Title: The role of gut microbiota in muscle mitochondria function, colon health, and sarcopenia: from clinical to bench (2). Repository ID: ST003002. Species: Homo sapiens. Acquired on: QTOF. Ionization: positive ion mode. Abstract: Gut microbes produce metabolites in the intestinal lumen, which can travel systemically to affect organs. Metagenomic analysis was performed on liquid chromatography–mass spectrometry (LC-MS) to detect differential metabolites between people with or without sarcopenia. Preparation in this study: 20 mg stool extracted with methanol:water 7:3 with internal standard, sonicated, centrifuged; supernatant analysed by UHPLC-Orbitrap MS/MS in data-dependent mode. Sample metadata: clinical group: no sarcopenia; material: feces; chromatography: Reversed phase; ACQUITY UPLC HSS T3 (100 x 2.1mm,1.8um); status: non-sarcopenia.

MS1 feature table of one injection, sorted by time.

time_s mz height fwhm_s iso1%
64 91.005 4.1e2 4 -
64 105.982 3.5e2 2 -
64 130.012 3.3e2 2 -
64 90.483 1.1e3 5 -
64 82.494 6.5e2 5 -
64 61.012 5.3e2 10 -
64 178.986 4.5e2 4 -
65 63.999 1.6e3 9 -
65 137.002 1.3e3 4 -
65 129.013 1.1e3 4 -
65 58.988 9.8e2 15 -
65 121.502 5.6e2 4 -
65 98.993 3.6e2 3 -
65 90.007 1.5e3 5 -
65 139.050 4.5e2 2 -
66 195.161 4.5e2 5 -
66 65.994 4.4e2 4 -
66 163.009 3.3e2 3 -
66 287.219 1.5e3 4 -
66 158.118 8.3e2 4 -
67 186.087 1.1e3 4 -
67 175.108 5.9e2 4 -
67 511.271 4.4e2 2 -
67 94.041 3.1e2 8 -
67 150.059 1.5e3 3 -
67 189.124 1.5e3 4 -
67 112.050 1.3e3 3 -
67 228.160 1.2e3 2 -
67 212.103 1.2e3 2 -
67 158.092 1.1e3 3 -
67 133.031 1.1e3 2 -
67 203.139 8.2e2 2 -
67 104.053 7.8e2 2 -
67 358.161 7.6e2 3 -
67 194.166 7.6e2 3 -
67 184.118 6.2e2 3 -
67 260.124 6.1e2 2 -
67 184.133 5.9e2 3 -
67 152.056 5.4e2 2 -
67 389.240 4.2e2 2 -
67 185.129 3.9e2 4 -
67 195.114 3.6e2 3 -
67 190.144 3.0e2 3 -
68 136.076 1.5e3 3 -
68 165.055 1.1e3 3 -
68 301.150 7.4e2 6 -
68 211.118 7.3e2 5 -
68 212.139 7.0e2 3 -
68 306.165 6.7e2 3 -
68 166.087 5.6e2 5 -
68 168.113 5.5e2 5 -
68 302.135 5.3e2 2 -
68 192.104 4.7e2 4 -
68 123.044 4.2e2 2 -
68 246.145 4.2e2 4 -
68 217.119 3.8e2 4 -
68 102.055 3.0e2 2 -
68 288.194 7.8e2 4 -
68 235.119 5.8e2 4 -
68 227.139 5.6e2 2 -
68 242.113 5.4e2 3 -
68 213.124 4.7e2 4 -
68 274.140 4.6e2 7 -
68 271.176 4.2e2 2 -
68 157.133 3.8e2 7 -
68 296.098 3.5e2 4 -
69 183.113 7.2e2 3 -
69 215.103 6.1e2 3 -
69 152.107 5.9e2 6 -
69 209.964 5.6e2 17 -
69 113.034 5.2e2 2 -
69 84.045 4.8e2 4 -
69 118.086 4.8e2 6 -
69 314.133 4.3e2 2 -
69 177.993 4.1e2 27 -
69 114.067 3.5e2 4 -
69 192.962 1.1e3 21 -
69 186.123 9.2e2 5 -
69 226.155 8.0e2 5 -
69 205.119 5.6e2 8 -
69 286.142 4.4e2 4 -
69 178.986 3.6e2 4 -
69 263.113 3.6e2 4 -
70 247.129 1.2e3 5 -
70 218.114 1.1e3 3 -
70 172.108 5.7e2 3 -
70 269.114 3.6e2 3 -
70 174.964 2.7e2 3 -
70 77.039 6.5e2 3 -
70 257.117 3.9e2 4 -
71 138.054 1.1e3 13 -
71 196.133 5.4e2 11 -
71 203.175 4.6e2 10 -
71 282.191 3.4e2 3 -
71 166.123 3.3e2 4 -
71 185.092 1.6e3 4 -
71 69.070 1.1e3 6 -
71 198.158 9.1e2 5 -
71 209.089 6.6e2 2 -
71 252.096 3.8e2 4 -
